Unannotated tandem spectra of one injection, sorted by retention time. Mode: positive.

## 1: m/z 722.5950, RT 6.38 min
722.5928: 100, 460.3592: 47, 578.5219: 16, 621.4786: 11, 461.3622: 10, 442.3504: 9,
498.3832: 9, 579.5305: 8, 236.1323: 7, 499.3736: 6, 599.5095: 6, 139.0914: 4,
720.4247: 4

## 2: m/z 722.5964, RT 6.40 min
722.5945: 100, 460.3612: 34, 578.5236: 17, 498.3770: 16, 236.1349: 13, 442.3464: 8,
579.5217: 8, 622.4863: 7, 621.4838: 7, 461.3644: 7, 480.3559: 5, 599.4851: 5,
600.5035: 5, 371.1565: 4, 623.4930: 4, 635.0614: 4, 93.0442: 4

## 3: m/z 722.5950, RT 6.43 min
722.5947: 100, 460.3607: 36, 578.5198: 13, 621.4855: 12, 236.1336: 11, 498.3838: 10,
442.3375: 7, 461.3597: 7, 480.3701: 7, 484.3517: 6, 622.4846: 5, 579.5283: 5,
599.5110: 5, 719.4657: 5, 624.5169: 4, 600.5071: 4, 462.3615: 4, 623.5057: 4,
184.0561: 4, 601.5081: 4

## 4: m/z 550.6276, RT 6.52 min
550.6266: 100, 550.9285: 5

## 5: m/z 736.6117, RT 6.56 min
736.6110: 100, 474.3756: 39, 498.3761: 13, 236.1341: 13, 475.3788: 11, 456.3632: 6,
480.3657: 5, 499.3795: 5, 734.5970: 3, 476.3846: 2, 457.3660: 2, 481.3669: 2,
237.1402: 2, 144.0810: 2, 162.0920: 1, 599.5033: 1, 500.3863: 1, 200.1110: 1

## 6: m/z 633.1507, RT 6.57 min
633.1494: 100, 357.0605: 5, 223.0481: 4, 355.0582: 3, 301.0476: 3, 358.0585: 3,
299.0543: 2, 286.0006: 2, 359.0220: 2, 356.0561: 1, 224.0442: 1, 266.9844: 1,
281.0372: 1, 225.0339: 1, 286.9923: 1

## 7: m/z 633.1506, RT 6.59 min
633.1504: 100, 357.0622: 5, 355.0577: 4, 223.0504: 4, 373.0859: 4, 301.0485: 3,
281.0391: 3, 631.4453: 3, 285.0021: 3, 167.0355: 2, 286.9953: 2, 225.0431: 2

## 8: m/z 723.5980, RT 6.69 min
723.5963: 100, 460.3582: 76, 461.3671: 22, 498.3741: 20, 480.3654: 16, 236.1319: 15,
442.3403: 13, 579.5204: 12, 499.3768: 12, 685.4360: 11, 623.4941: 10, 622.4847: 10,
721.4580: 6, 84.0537: 6, 144.0745: 6

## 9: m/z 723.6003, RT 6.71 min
723.6000: 100, 460.3606: 70, 498.3784: 36, 236.1360: 25, 622.4899: 21, 499.3799: 21,
579.5198: 19, 480.3704: 15, 600.5023: 14, 461.3625: 13, 442.3441: 12, 623.4965: 10,
120.9438: 10, 720.4543: 9, 95.0591: 9, 580.5212: 9, 501.4109: 7

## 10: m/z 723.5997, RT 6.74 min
723.6005: 100, 460.3575: 68, 498.3745: 33, 461.3620: 26, 236.1336: 21, 499.3855: 13,
237.1438: 13, 442.3397: 12, 721.4813: 10, 685.4379: 10, 462.3755: 9, 677.5905: 8,
623.5001: 6, 579.5171: 6, 484.3405: 6, 577.5270: 6, 467.4122: 6, 622.4828: 6

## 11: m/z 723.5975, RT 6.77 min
460.3587: 100, 723.6005: 82, 236.1355: 35, 579.5195: 27, 461.3630: 25, 498.3719: 21,
600.5023: 13, 144.0809: 12, 120.9438: 10, 499.3739: 9, 720.4648: 9, 622.4801: 8,
686.4275: 7, 623.4828: 7, 685.4357: 6, 578.5125: 6, 442.3502: 6, 601.5065: 6,
580.5501: 6, 480.3614: 6, 484.3688: 5

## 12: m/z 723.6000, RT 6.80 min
723.5970: 100, 460.3573: 74, 461.3639: 30, 498.3788: 25, 236.1326: 21, 579.5267: 20,
442.3486: 14, 580.5251: 11, 721.4708: 10, 263.2282: 10, 685.4358: 9, 480.3667: 9,
499.3756: 9, 500.3923: 9, 623.5049: 8, 622.4748: 8, 144.0811: 7, 474.3679: 7

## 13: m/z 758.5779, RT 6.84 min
184.0554: 100, 498.3784: 18, 758.5858: 10, 671.5237: 9, 672.5292: 6, 185.0612: 5,
236.1348: 4, 499.3786: 4, 480.3605: 4, 500.3760: 2, 575.5012: 2

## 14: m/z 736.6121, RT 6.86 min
736.6100: 100, 474.3751: 44, 236.1343: 15, 498.3763: 12, 475.3756: 12, 456.3635: 5,
480.3658: 5, 499.3785: 4, 734.5910: 4, 476.3786: 3, 144.0794: 3, 162.0918: 2,
237.1407: 2, 500.3934: 2, 733.5497: 2, 599.5009: 2, 457.3665: 2, 481.3645: 1,
184.0541: 1, 163.9885: 1, 734.5479: 1, 123.0936: 1, 200.1092: 1

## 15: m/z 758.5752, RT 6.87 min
184.0556: 100, 498.3775: 12, 758.5790: 10, 671.5271: 9, 185.0575: 8, 236.1338: 4,
499.3795: 4, 672.5234: 3, 480.3607: 2, 575.5032: 2, 685.5542: 2, 684.5551: 2,
500.3896: 2

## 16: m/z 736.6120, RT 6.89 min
736.6125: 100, 474.3742: 37, 498.3778: 13, 236.1342: 13, 475.3807: 11, 456.3631: 6,
480.3680: 5, 499.3784: 5, 476.3821: 4, 163.9887: 3, 734.5914: 2, 457.3632: 2,
237.1383: 2, 481.3532: 1, 500.3860: 1, 200.1152: 1, 697.4925: 1, 599.4940: 1,
600.5088: 1, 162.0927: 1, 597.4846: 1, 120.9430: 1, 184.0562: 1

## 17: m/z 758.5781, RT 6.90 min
184.0557: 100, 498.3778: 14, 758.5866: 13, 671.5191: 6, 672.5410: 5, 185.0616: 5,
499.3811: 4, 236.1310: 3, 86.0687: 2

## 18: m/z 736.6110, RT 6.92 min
736.6127: 100, 474.3772: 42, 498.3751: 16, 475.3796: 15, 236.1354: 13, 456.3636: 6,
499.3781: 6, 480.3663: 4, 163.9901: 3, 734.5961: 3, 237.1399: 2, 599.4970: 2,
476.3801: 2, 577.5139: 2, 144.0805: 1, 500.3821: 1, 120.9432: 1, 697.4705: 1,
575.5065: 1, 481.3731: 1, 457.3663: 1, 121.0761: 1

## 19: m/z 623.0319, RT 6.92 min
623.0312: 100, 540.0040: 74, 477.9865: 31, 558.0175: 24, 393.9635: 18, 475.9907: 16,
455.9835: 13, 415.9696: 12, 413.9726: 9, 289.9321: 8, 541.0033: 8, 331.9441: 7,
351.9515: 4, 457.9787: 4, 353.9449: 4

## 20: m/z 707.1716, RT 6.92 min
707.1716: 100, 357.0605: 11, 355.0594: 7, 356.0609: 6, 371.0907: 5, 361.0195: 4,
373.0935: 4, 299.0547: 4, 223.0485: 3, 372.0887: 3, 663.4548: 3, 284.9986: 3,
301.0553: 3, 224.0481: 3, 431.0897: 3, 551.3289: 3, 360.0209: 2, 358.0616: 2,
287.9968: 2, 359.0496: 2, 225.0315: 2, 266.9868: 2, 149.0268: 2, 374.0914: 2,
362.0206: 2, 447.1144: 2, 341.0069: 2, 430.0765: 2

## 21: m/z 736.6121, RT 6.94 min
736.6110: 100, 474.3749: 46, 236.1353: 17, 498.3750: 16, 475.3784: 10, 480.3655: 6,
456.3646: 5, 499.3816: 5, 144.0807: 3, 163.9884: 3, 734.6002: 3, 237.1362: 2,
577.5131: 2, 476.3817: 2, 457.3671: 1, 162.0906: 1, 184.0594: 1, 500.3792: 1,
695.4636: 1, 481.3713: 1, 575.5154: 1, 697.4778: 1, 599.4961: 1, 597.4824: 1,
615.0471: 1, 120.9426: 1

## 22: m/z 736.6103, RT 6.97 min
736.6105: 100, 474.3758: 39, 498.3770: 16, 236.1354: 13, 475.3761: 12, 456.3619: 7,
499.3806: 5, 480.3598: 4, 163.9894: 4, 734.5868: 3, 476.3790: 3, 500.3849: 2,
597.4845: 2, 577.5141: 2, 237.1341: 2, 144.0827: 2, 481.3712: 1, 457.3647: 1,
576.4986: 1, 238.1401: 1, 461.2003: 1, 482.3679: 1, 162.0906: 1, 695.4655: 1,
615.0607: 1, 643.0516: 1

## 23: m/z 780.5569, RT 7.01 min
184.0548: 100, 780.5548: 24, 146.9602: 20, 575.4999: 17, 721.4838: 17, 597.4830: 12,
722.4925: 11, 598.4831: 6, 465.2578: 5

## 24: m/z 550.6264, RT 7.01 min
550.6255: 100, 383.1781: 5, 190.8892: 3, 282.2646: 3

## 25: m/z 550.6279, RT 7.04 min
550.6272: 100, 298.3376: 4, 80.9208: 3

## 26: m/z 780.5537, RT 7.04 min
184.0552: 100, 780.5596: 34, 146.9605: 32, 597.4808: 24, 721.4816: 21, 722.4802: 19,
575.5063: 13, 598.4904: 13, 185.0582: 11, 576.5057: 7, 124.9749: 7, 342.7684: 5,
599.5048: 5

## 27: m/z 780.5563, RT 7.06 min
184.0556: 100, 146.9603: 31, 780.5535: 29, 597.4876: 25, 598.4865: 14, 721.4790: 13,
695.5152: 9, 722.4765: 8, 86.0698: 7, 575.4883: 6, 465.2419: 5, 284.8027: 5,
185.0588: 5, 723.4888: 5, 85.0744: 4, 601.4963: 4, 109.0775: 4

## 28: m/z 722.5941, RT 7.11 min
722.5983: 100, 460.3590: 47, 578.5208: 27, 498.3743: 15, 461.3591: 13, 236.1351: 11,
599.5080: 8, 621.4878: 8, 600.5070: 7, 579.5266: 7, 622.4973: 7, 442.3455: 6,
499.3783: 6, 685.4464: 5, 123.0920: 5, 480.3665: 4, 237.1354: 3, 719.4606: 3,
577.5157: 3, 720.4672: 3, 308.2835: 3, 635.0578: 3, 443.3487: 3, 439.2111: 3,
139.0890: 2, 124.9143: 2, 313.2762: 2

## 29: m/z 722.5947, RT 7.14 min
722.5945: 100, 460.3614: 26, 578.5226: 15, 236.1362: 11, 461.3638: 10, 498.3785: 8,
685.4451: 6, 621.4830: 5, 579.5213: 5, 577.5228: 4, 720.4665: 4, 480.3638: 4,
599.5032: 4, 600.5017: 4, 622.4929: 4, 442.3509: 3, 313.2565: 3, 474.3738: 3,
623.4955: 2, 239.2214: 2, 499.3716: 2, 603.4046: 2, 144.0816: 2, 444.3597: 2,
602.5134: 2, 663.4780: 2, 247.1549: 2, 607.3807: 2

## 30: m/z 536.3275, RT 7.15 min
309.0955: 100, 365.1586: 93, 253.0276: 56, 499.2724: 41, 282.2667: 35, 366.1631: 24,
421.2218: 23, 254.0325: 9, 310.1019: 9, 299.2960: 9, 383.1732: 9, 281.2847: 8,
422.2232: 8, 517.2820: 5, 477.2890: 5, 327.1122: 4, 500.2748: 4, 300.2988: 3,
161.1155: 3, 328.0989: 3

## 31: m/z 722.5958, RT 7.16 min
722.5946: 100, 460.3569: 30, 578.5209: 21, 236.1352: 16, 442.3450: 12, 461.3598: 12,
498.3705: 11, 599.5045: 6, 685.4389: 6, 579.5265: 5, 480.3671: 5, 622.4979: 5,
621.4898: 5, 499.4051: 4, 577.5147: 4, 719.4728: 4, 600.5066: 4, 499.3813: 3,
720.4790: 3, 123.0935: 3, 623.4907: 3, 580.5272: 3, 135.0938: 3, 635.0461: 2,
144.0807: 2, 263.1090: 2, 80.9196: 2

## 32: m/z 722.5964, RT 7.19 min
722.5953: 100, 460.3582: 31, 236.1358: 13, 498.3729: 13, 578.5219: 12, 461.3631: 10,
579.5249: 8, 621.4838: 7, 685.4365: 6, 499.3791: 5, 480.3632: 5, 442.3512: 5,
600.5070: 4, 577.5120: 3, 120.9430: 3, 719.5110: 3, 607.3969: 3, 599.5063: 3,
719.4547: 3, 144.0813: 3, 462.3694: 2, 663.4506: 2, 720.4753: 2, 468.4027: 2,
474.3686: 2, 79.0267: 2, 237.1377: 2

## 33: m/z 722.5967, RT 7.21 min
722.5928: 100, 460.3601: 50, 498.3774: 17, 578.5242: 15, 461.3624: 12, 236.1350: 11,
499.3780: 8, 480.3675: 6, 579.5305: 6, 621.4938: 6, 607.3960: 5, 442.3470: 5,
622.4824: 4, 200.1082: 4, 551.3176: 3, 685.4350: 3, 719.5308: 3, 601.5202: 3,
599.5065: 3, 552.3187: 3, 97.0747: 3, 720.4799: 3, 719.4604: 3, 462.3586: 3,
577.5200: 3, 580.5171: 2, 222.1172: 2, 197.0574: 2

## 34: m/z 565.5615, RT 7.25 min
282.2684: 100, 310.3012: 89, 327.3257: 28, 299.2961: 27, 283.2698: 26, 281.2838: 19,
309.3137: 15, 565.5593: 8, 328.3320: 7, 311.3038: 7, 300.2984: 5

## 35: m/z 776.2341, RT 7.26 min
355.0600: 100, 371.0917: 54, 223.0485: 46, 359.0234: 39, 429.0814: 35, 356.0590: 33,
299.0516: 28, 357.0583: 25, 281.0379: 21, 445.1155: 20, 341.0098: 16, 225.0296: 16,
297.0699: 13, 372.0887: 13, 360.0154: 12, 430.0826: 11, 284.9968: 11, 431.0835: 10,
373.0909: 10, 266.9857: 10, 361.0160: 9, 301.0452: 9, 149.0267: 8, 597.4858: 8,
146.9628: 8, 415.0285: 8, 358.0619: 8, 446.1127: 8

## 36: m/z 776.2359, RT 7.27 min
355.0623: 100, 299.0502: 44, 356.0599: 39, 371.0932: 34, 359.0197: 32, 223.0481: 32,
429.0851: 27, 372.0941: 21, 357.0598: 19, 341.0072: 17, 281.0403: 16, 284.9991: 13,
300.0528: 13, 360.0239: 13, 430.0836: 11, 297.0697: 11, 225.0284: 10, 445.1136: 10,
149.0242: 9, 431.0839: 9, 282.0379: 7, 373.0877: 7, 73.0183: 6, 224.0483: 6,
239.0821: 6, 266.9857: 6, 361.0179: 6, 285.9971: 6

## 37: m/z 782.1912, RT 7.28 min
782.1898: 100, 184.0551: 42, 597.4857: 9, 721.4853: 9, 146.9618: 8, 358.0590: 7,
355.0612: 7, 356.0652: 6, 780.5517: 6, 357.0576: 6, 373.0968: 6, 598.4823: 5,
225.0415: 4, 361.0161: 4, 372.0928: 4, 301.0511: 4, 286.0050: 4, 359.0179: 4,
432.0898: 4, 299.0512: 3, 360.0244: 3, 722.4779: 3, 223.0487: 3, 284.9989: 3,
371.0930: 3, 281.0379: 3, 207.0157: 2, 267.9841: 2

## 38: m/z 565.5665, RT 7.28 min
282.2670: 100, 310.3004: 84, 327.3271: 28, 283.2701: 25, 299.2970: 21, 311.3003: 19,
281.2823: 14, 309.3185: 14, 565.5663: 10, 284.2748: 9, 328.3306: 7, 563.3729: 5,
312.3112: 4, 123.0203: 4, 300.3003: 4, 284.8039: 3, 265.1272: 3

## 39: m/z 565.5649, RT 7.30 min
310.3002: 100, 282.2675: 92, 299.2943: 21, 311.3018: 21, 327.3272: 21, 309.3182: 20,
283.2727: 17, 281.2824: 15, 328.3315: 7, 284.2789: 7, 300.2970: 5, 312.3137: 4,
85.0751: 3, 237.0916: 3, 137.1087: 2

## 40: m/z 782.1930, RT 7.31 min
184.0553: 100, 597.4871: 30, 780.5520: 27, 782.1899: 26, 721.4785: 20, 146.9597: 16,
185.0590: 9, 599.4958: 7, 357.0507: 6, 186.0596: 5, 598.4848: 5, 575.5038: 5

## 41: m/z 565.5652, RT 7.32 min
310.2995: 100, 282.2682: 89, 299.2931: 23, 283.2711: 22, 327.3270: 21, 281.2832: 21,
309.3161: 18, 311.3022: 12, 328.3285: 5, 565.5708: 4, 300.2946: 4, 284.2734: 3,
312.3085: 3, 267.1072: 2

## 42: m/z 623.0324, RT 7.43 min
623.0314: 100, 540.0051: 83, 477.9855: 29, 558.0170: 21, 415.9659: 19, 475.9891: 17,
393.9648: 12, 541.0056: 12, 455.9843: 11, 413.9689: 8, 289.9328: 8, 331.9491: 7,
269.9251: 6, 125.9690: 5, 457.9814: 5, 373.9591: 5, 353.9503: 4, 291.9305: 4,
287.9356: 4, 351.9560: 4, 352.9396: 4

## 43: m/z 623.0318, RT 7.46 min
623.0304: 100, 540.0028: 80, 477.9862: 31, 558.0159: 27, 475.9870: 16, 393.9633: 15,
455.9815: 15, 413.9741: 12, 415.9650: 9, 541.0035: 8, 289.9358: 7, 351.9497: 7,
269.9268: 6, 331.9450: 6, 559.0197: 6, 287.9327: 5, 416.9544: 5, 478.9857: 4,
494.0013: 4, 621.4215: 4

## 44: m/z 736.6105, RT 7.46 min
736.6125: 100, 474.3753: 39, 236.1349: 17, 498.3782: 12, 475.3800: 9, 456.3704: 7,
499.3809: 6, 480.3602: 2, 481.3671: 2, 162.0913: 2, 237.1389: 2, 597.4877: 2,
144.0786: 2, 563.8547: 2, 733.5764: 2, 457.3744: 2, 209.0662: 2

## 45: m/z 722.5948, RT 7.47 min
722.5947: 100, 460.3573: 43, 498.3784: 14, 685.4375: 13, 236.1321: 12, 461.3671: 11,
621.4814: 6, 578.5203: 6, 663.4572: 6, 605.3801: 6, 551.3272: 6, 442.3503: 6,
480.3586: 5, 607.3931: 5, 495.2635: 5, 661.4448: 5, 679.4520: 5, 579.5242: 5,
443.3476: 4, 606.3911: 4, 481.3676: 3, 686.4402: 3, 600.5078: 3, 720.5052: 3,
623.3834: 3, 474.3922: 3, 339.2760: 3

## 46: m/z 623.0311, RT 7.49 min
623.0310: 100, 540.0038: 72, 477.9873: 32, 558.0157: 26, 393.9641: 21, 475.9875: 16,
455.9832: 14, 415.9679: 12, 413.9711: 11, 541.0075: 10, 331.9423: 9, 351.9508: 7,
353.9445: 7, 289.9316: 6, 290.9189: 5, 478.9853: 5, 621.4155: 5, 333.9386: 4

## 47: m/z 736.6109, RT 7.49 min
736.6111: 100, 474.3752: 30, 236.1357: 14, 498.3754: 11, 475.3752: 10, 456.3648: 6,
480.3654: 5, 499.3787: 4, 476.3805: 3, 237.1424: 3, 500.3858: 2, 577.5172: 2,
599.5215: 2, 733.5379: 2, 734.5927: 2, 458.3601: 2, 163.9869: 2, 200.1112: 2

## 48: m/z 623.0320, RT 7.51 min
623.0331: 100, 540.0029: 86, 477.9839: 34, 558.0148: 29, 475.9893: 20, 455.9832: 16,
415.9665: 14, 393.9639: 12, 413.9691: 11, 331.9451: 10, 289.9333: 10, 621.4222: 8,
541.0060: 7, 290.9149: 6, 373.9588: 6, 269.9236: 5, 287.9348: 5, 351.9505: 5,
291.9253: 5, 559.0195: 5, 478.9790: 4, 292.9083: 4, 289.9935: 4, 353.9536: 4

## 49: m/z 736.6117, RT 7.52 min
736.6109: 100, 474.3743: 41, 236.1338: 12, 498.3780: 11, 475.3809: 7, 456.3674: 5,
499.3816: 5, 163.9916: 3, 480.3596: 3, 733.5531: 3, 237.1338: 3, 162.0922: 2,
472.3564: 2, 144.0791: 2, 256.8112: 2, 313.2650: 2, 457.3597: 2

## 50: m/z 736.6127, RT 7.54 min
736.6100: 100, 474.3751: 37, 498.3792: 14, 475.3780: 12, 236.1333: 11, 480.3683: 5,
456.3666: 5, 499.3690: 4, 144.0833: 3, 162.0920: 2, 647.4264: 2, 577.5239: 2,
733.5588: 2, 127.0585: 2, 137.1109: 2, 337.1193: 2, 481.3642: 2, 457.3760: 2

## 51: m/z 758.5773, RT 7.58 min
184.0546: 100, 758.5829: 26, 671.5168: 15, 185.0593: 13, 672.5268: 5, 498.3733: 5,
186.0598: 4

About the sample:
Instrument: impact HD
Run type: blank
Project: Mount Pisgah Mushrooms 2019 Samples
Repository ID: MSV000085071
